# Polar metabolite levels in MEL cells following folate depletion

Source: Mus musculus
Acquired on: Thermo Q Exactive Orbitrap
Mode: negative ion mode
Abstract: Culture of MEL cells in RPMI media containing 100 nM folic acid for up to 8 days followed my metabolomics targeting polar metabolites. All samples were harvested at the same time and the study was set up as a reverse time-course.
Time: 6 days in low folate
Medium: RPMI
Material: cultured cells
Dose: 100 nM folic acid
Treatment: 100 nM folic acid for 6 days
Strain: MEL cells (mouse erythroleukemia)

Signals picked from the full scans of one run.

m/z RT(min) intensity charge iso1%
257.104 2.19 2.3e5 - -
216.071 2.19 2.1e5 - -
183.103 2.19 1.9e5 - -
179.036 2.19 1.9e5 - -
237.078 2.19 1.8e5 - -
145.087 2.19 1.6e5 - -
227.093 2.19 1.6e5 - -
301.159 2.19 1.4e5 - -
501.667 2.19 1.4e5 2 51
372.158 2.19 1.4e5 - -
243.088 2.19 1.3e5 - -
159.103 2.19 1.2e5 - -
301.130 2.19 1.2e5 - -
199.098 2.19 1.2e5 - -
192.043 2.19 1.1e5 - -
315.183 2.19 1.1e5 - -
255.088 2.19 1.1e5 - -
243.124 2.19 1.1e5 - -
201.078 2.19 9.2e4 - -
259.119 2.19 9.0e4 - -
255.161 2.19 7.9e4 - -
197.083 2.19 7.2e4 - -
289.130 2.19 7.0e4 - -
113.061 2.19 6.8e4 - -
514.675 2.19 6.6e4 - -
275.151 2.19 6.4e4 - -
453.236 2.19 6.2e4 - -
376.228 2.19 5.8e4 - -
303.110 2.19 5.7e4 - -
229.072 2.19 5.7e4 - -
165.093 2.19 5.6e4 - -
245.140 2.19 5.4e4 - -
152.072 2.19 4.5e4 - -
78.959 2.19 4.3e4 - -
241.145 2.21 5.0e5 1 13
207.013 2.21 4.2e5 1 12
173.119 2.21 2.5e5 - -
289.167 2.21 2.1e5 - -
381.125 2.21 1.7e5 - -
169.088 2.21 1.2e5 - -
